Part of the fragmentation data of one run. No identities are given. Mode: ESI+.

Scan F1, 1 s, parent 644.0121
| m/z | relative abundance % |
| ----- | ----- |
| 195.0225 | 4 |
| 246.9750 | 4 |
| 336.3340 | 5 |
| 352.0167 | 4 |
| 371.9757 | 4 |
| 406.8723 | 4 |
| 518.0070 | 6 |
| 540.0020 | 4 |
| 582.0137 | 5 |
| 597.2269 | 4 |
| 597.9872 | 4 |
| 602.0270 | 36 |
| 603.0249 | 8 |
| 639.9707 | 8 |
| 644.0089 | 100 |

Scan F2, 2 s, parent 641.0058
| m/z | relative abundance % |
| ----- | ----- |
| 518.0073 | 7 |
| 540.0026 | 4 |
| 582.0117 | 5 |
| 602.0228 | 100 |
| 603.0242 | 16 |
| 637.9834 | 5 |
| 641.0042 | 4 |

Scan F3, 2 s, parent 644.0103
| m/z | relative abundance % |
| ----- | ----- |
| 373.9638 | 6 |
| 479.9806 | 3 |
| 518.0280 | 5 |
| 540.0084 | 8 |
| 541.9775 | 4 |
| 562.0204 | 3 |
| 582.0172 | 12 |
| 587.9151 | 4 |
| 602.0232 | 54 |
| 603.0352 | 4 |
| 619.9677 | 4 |
| 637.9650 | 7 |
| 639.9537 | 6 |
| 644.0091 | 100 |

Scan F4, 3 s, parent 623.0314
| m/z | relative abundance % |
| ----- | ----- |
| 287.9496 | 4 |
| 289.9420 | 5 |
| 291.9381 | 4 |
| 331.9539 | 10 |
| 351.9589 | 7 |
| 353.9560 | 4 |
| 393.9712 | 20 |
| 395.9692 | 4 |
| 413.9772 | 11 |
| 415.9731 | 12 |
| 455.9878 | 16 |
| 457.9825 | 6 |
| 475.9949 | 19 |
| 477.9894 | 34 |
| 478.9861 | 4 |
| 540.0076 | 90 |
| 541.0085 | 11 |
| 558.0164 | 31 |
| 559.0200 | 5 |
| 623.0332 | 100 |

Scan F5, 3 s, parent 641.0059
| m/z | relative abundance % |
| ----- | ----- |
| 393.9652 | 4 |
| 435.9579 | 4 |
| 499.9954 | 5 |
| 518.0035 | 6 |
| 540.0151 | 6 |
| 582.0255 | 5 |
| 602.0211 | 100 |
| 603.0252 | 27 |
| 604.0242 | 6 |
| 623.0247 | 5 |
| 641.0077 | 15 |

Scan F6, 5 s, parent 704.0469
| m/z | relative abundance % |
| ----- | ----- |
| 582.0181 | 5 |
| 602.0211 | 21 |
| 603.0167 | 8 |
| 622.0174 | 5 |
| 644.0125 | 100 |
| 645.0128 | 14 |
| 678.0012 | 3 |
| 685.9647 | 4 |

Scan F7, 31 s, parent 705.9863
| m/z | relative abundance % |
| ----- | ----- |
| 168.0439 | 4 |
| 300.9335 | 6 |
| 346.9085 | 4 |
| 582.0131 | 7 |
| 602.0226 | 33 |
| 644.0146 | 100 |
| 645.0194 | 11 |
| 646.0201 | 8 |
| 657.9879 | 7 |
| 678.9686 | 4 |
| 685.9629 | 6 |
| 705.9913 | 29 |

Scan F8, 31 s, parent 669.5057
| m/z | relative abundance % |
| ----- | ----- |
| 475.9856 | 6 |
| 499.9912 | 4 |
| 540.0064 | 11 |
| 602.0208 | 18 |
| 622.0270 | 100 |
| 623.0363 | 22 |
| 624.0606 | 4 |
| 641.0039 | 5 |
| 649.0045 | 4 |

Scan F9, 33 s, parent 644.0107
| m/z | relative abundance % |
| ----- | ----- |
| 125.9879 | 3 |
| 136.9886 | 4 |
| 204.9737 | 4 |
| 344.8812 | 3 |
| 518.0043 | 5 |
| 540.0189 | 7 |
| 562.0040 | 4 |
| 582.0321 | 7 |
| 602.0226 | 42 |
| 603.0193 | 6 |
| 639.9614 | 5 |
| 644.0140 | 100 |

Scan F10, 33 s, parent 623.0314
| m/z | relative abundance % |
| ----- | ----- |
| 287.9474 | 4 |
| 289.9417 | 6 |
| 329.9569 | 4 |
| 331.9543 | 11 |
| 351.9585 | 9 |
| 353.9560 | 4 |
| 373.9636 | 4 |
| 393.9697 | 20 |
| 413.9771 | 13 |
| 415.9725 | 14 |
| 455.9871 | 18 |
| 457.9830 | 6 |
| 475.9929 | 22 |
| 477.9884 | 37 |
| 478.9857 | 5 |
| 540.0056 | 96 |
| 541.0082 | 11 |
| 558.0164 | 32 |
| 559.0200 | 4 |
| 623.0314 | 100 |

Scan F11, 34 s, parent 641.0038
| m/z | relative abundance % |
| ----- | ----- |
| 562.0038 | 7 |
| 582.0218 | 15 |
| 602.0243 | 100 |
| 603.0317 | 22 |
| 640.9998 | 15 |

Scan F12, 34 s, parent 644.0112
| m/z | relative abundance % |
| ----- | ----- |
| 201.9615 | 5 |
| 206.9655 | 4 |
| 212.9066 | 4 |
| 310.9872 | 4 |
| 375.9557 | 4 |
| 467.8692 | 4 |
| 477.9977 | 4 |
| 562.0100 | 4 |
| 582.0245 | 5 |
| 602.0248 | 46 |
| 603.0324 | 16 |
| 637.9760 | 5 |
| 641.0002 | 5 |
| 644.0162 | 100 |

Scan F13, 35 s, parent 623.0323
| m/z | relative abundance % |
| ----- | ----- |
| 269.9370 | 4 |
| 289.9432 | 6 |
| 290.9279 | 4 |
| 331.9547 | 10 |
| 351.9607 | 7 |
| 353.9547 | 4 |
| 393.9705 | 20 |
| 395.9658 | 4 |
| 413.9776 | 13 |
| 415.9723 | 14 |
| 455.9866 | 18 |
| 457.9811 | 6 |
| 475.9938 | 20 |
| 477.9895 | 34 |
| 478.9886 | 4 |
| 540.0056 | 88 |
| 541.0104 | 12 |
| 558.0171 | 31 |
| 559.0186 | 4 |
| 623.0312 | 100 |

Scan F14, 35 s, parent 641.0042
| m/z | relative abundance % |
| ----- | ----- |
| 228.9751 | 6 |
| 327.9141 | 5 |
| 455.9807 | 8 |
| 498.9747 | 6 |
| 539.0692 | 6 |
| 540.0076 | 10 |
| 582.0091 | 6 |
| 601.7161 | 7 |
| 602.0237 | 100 |
| 602.9886 | 6 |
| 603.0218 | 9 |
| 622.0309 | 8 |
| 641.0118 | 22 |

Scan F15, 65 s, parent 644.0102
| m/z | relative abundance % |
| ----- | ----- |
| 201.9765 | 5 |
| 447.8725 | 5 |
| 518.0170 | 8 |
| 538.0159 | 7 |
| 538.4860 | 5 |
| 539.9969 | 7 |
| 562.0171 | 7 |
| 582.0093 | 8 |
| 583.0305 | 7 |
| 602.0243 | 49 |
| 603.0389 | 6 |
| 644.0123 | 100 |

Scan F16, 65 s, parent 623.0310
| m/z | relative abundance % |
| ----- | ----- |
| 287.9482 | 4 |
| 289.9433 | 6 |
| 329.9569 | 4 |
| 331.9525 | 11 |
| 351.9588 | 7 |
| 353.9539 | 4 |
| 373.9644 | 4 |
| 393.9701 | 20 |
| 395.9668 | 4 |
| 413.9760 | 13 |
| 415.9706 | 14 |
| 455.9882 | 16 |
| 457.9826 | 5 |
| 475.9921 | 20 |
| 477.9890 | 37 |
| 478.9879 | 4 |
| 540.0060 | 98 |
| 541.0102 | 12 |
| 558.0169 | 33 |
| 623.0325 | 100 |

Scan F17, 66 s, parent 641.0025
| m/z | relative abundance % |
| ----- | ----- |
| 311.9599 | 8 |
| 413.9751 | 8 |
| 478.9944 | 7 |
| 539.7824 | 7 |
| 539.9974 | 11 |
| 562.0102 | 9 |
| 582.0212 | 6 |
| 597.9573 | 8 |
| 602.0216 | 100 |
| 603.0026 | 7 |
| 603.0452 | 31 |
| 641.0031 | 26 |

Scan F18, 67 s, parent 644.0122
| m/z | relative abundance % |
| ----- | ----- |
| 167.9980 | 5 |
| 250.9419 | 5 |
| 328.9059 | 4 |
| 394.8894 | 4 |
| 519.9878 | 5 |
| 542.0261 | 6 |
| 602.0129 | 32 |
| 603.0427 | 6 |
| 639.9830 | 4 |
| 640.9870 | 7 |
| 644.0056 | 100 |

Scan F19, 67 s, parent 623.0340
| m/z | relative abundance % |
| ----- | ----- |
| 289.9434 | 6 |
| 290.9300 | 4 |
| 291.9378 | 5 |
| 331.9533 | 11 |
| 333.9494 | 5 |
| 349.9629 | 4 |
| 351.9629 | 8 |
| 353.9560 | 6 |
| 391.9727 | 4 |
| 393.9700 | 18 |
| 413.9754 | 15 |
| 415.9713 | 14 |
| 455.9886 | 19 |
| 457.9820 | 7 |
| 475.9919 | 22 |
| 477.9891 | 40 |
| 478.9832 | 4 |
| 540.0066 | 100 |
| 541.0092 | 12 |
| 558.0163 | 34 |
| 559.0200 | 4 |
| 623.0341 | 100 |

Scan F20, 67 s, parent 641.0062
| m/z | relative abundance % |
| ----- | ----- |
| 288.9248 | 8 |
| 582.0114 | 12 |
| 582.0510 | 12 |
| 602.0221 | 100 |
| 603.0287 | 23 |
| 622.0332 | 11 |
| 622.0705 | 10 |
| 641.0049 | 11 |

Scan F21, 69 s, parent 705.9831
| m/z | relative abundance % |
| ----- | ----- |
| 355.8333 | 5 |
| 582.0279 | 14 |
| 602.0342 | 28 |
| 603.0078 | 8 |
| 604.0402 | 7 |
| 644.0170 | 100 |
| 645.0010 | 7 |
| 685.9833 | 9 |
| 705.9735 | 29 |

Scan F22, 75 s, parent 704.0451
| m/z | relative abundance % |
| ----- | ----- |
| 375.2295 | 4 |
| 602.0221 | 41 |
| 619.9241 | 4 |
| 622.0327 | 10 |
| 644.0092 | 100 |
| 645.0179 | 16 |
| 659.9713 | 5 |
| 677.9848 | 4 |
| 685.9831 | 6 |

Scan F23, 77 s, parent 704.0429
| m/z | relative abundance % |
| ----- | ----- |
| 582.0158 | 6 |
| 602.0224 | 30 |
| 603.0441 | 5 |
| 613.9878 | 4 |
| 644.0129 | 100 |
| 645.0074 | 22 |
| 685.9769 | 9 |

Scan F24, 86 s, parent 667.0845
| m/z | relative abundance % |
| ----- | ----- |
| 333.9451 | 4 |
| 413.9677 | 5 |
| 460.9153 | 4 |
| 477.9862 | 6 |
| 540.0045 | 11 |
| 547.2072 | 4 |
| 558.0387 | 6 |
| 602.0199 | 7 |
| 609.2683 | 4 |
| 622.0259 | 100 |
| 623.0265 | 17 |
| 623.0678 | 6 |
| 624.0413 | 4 |

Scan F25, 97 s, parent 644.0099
| m/z | relative abundance % |
| ----- | ----- |
| 307.7148 | 5 |
| 352.0294 | 5 |
| 456.9950 | 5 |
| 518.0020 | 5 |
| 541.9902 | 5 |
| 573.8621 | 5 |
| 582.0079 | 5 |
| 582.0524 | 4 |
| 602.0154 | 48 |
| 603.0312 | 13 |
| 637.9855 | 8 |
| 640.9926 | 5 |
| 644.0051 | 100 |

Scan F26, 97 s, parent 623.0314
| m/z | relative abundance % |
| ----- | ----- |
| 287.9474 | 4 |
| 289.9444 | 7 |
| 290.9258 | 4 |
| 331.9529 | 10 |
| 333.9502 | 4 |
| 351.9606 | 7 |
| 353.9553 | 4 |
| 373.9625 | 4 |
| 393.9697 | 23 |
| 413.9768 | 12 |
| 415.9712 | 12 |
| 455.9873 | 19 |
| 457.9799 | 7 |
| 475.9926 | 19 |
| 477.9888 | 37 |
| 478.9887 | 5 |
| 540.0052 | 93 |
| 541.0070 | 12 |
| 558.0150 | 29 |
| 559.0160 | 4 |
| 623.0314 | 100 |

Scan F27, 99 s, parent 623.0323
| m/z | relative abundance % |
| ----- | ----- |
| 287.9489 | 4 |
| 289.9418 | 5 |
| 331.9530 | 10 |
| 351.9585 | 6 |
| 353.9565 | 4 |
| 373.9669 | 4 |
| 393.9698 | 19 |
| 395.9661 | 4 |
| 413.9774 | 13 |
| 415.9732 | 11 |
| 455.9872 | 19 |
| 457.9848 | 6 |
| 475.9944 | 20 |
| 477.9902 | 33 |
| 478.9879 | 5 |
| 540.0072 | 93 |
| 541.0093 | 11 |
| 558.0173 | 30 |
| 559.0222 | 4 |
| 623.0327 | 100 |

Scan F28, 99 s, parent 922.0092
| m/z | relative abundance % |
| ----- | ----- |
| 417.2553 | 2 |
| 622.0159 | 2 |
| 644.0076 | 2 |
| 790.0031 | 3 |
| 922.0126 | 100 |

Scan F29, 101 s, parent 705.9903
| m/z | relative abundance % |
| ----- | ----- |
| 225.0901 | 5 |
| 540.0067 | 8 |
| 602.0231 | 48 |
| 603.0271 | 5 |
| 644.0096 | 100 |
| 645.0119 | 9 |
| 646.0473 | 6 |
| 677.9875 | 6 |
| 685.9843 | 9 |
| 705.9807 | 63 |

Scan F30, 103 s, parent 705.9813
| m/z | relative abundance % |
| ----- | ----- |
| 331.0020 | 5 |
| 602.0233 | 30 |
| 603.0184 | 8 |
| 622.0392 | 5 |
| 644.0120 | 100 |
| 645.0184 | 8 |
| 646.0229 | 5 |
| 705.9843 | 48 |

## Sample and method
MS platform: maXis
Sample: run type: standard; method: positive ESI, C18, maXis qTOF; material: taurodeoxycholic acid standard
Title: BileAcid - AnimalExtracts 88 positive
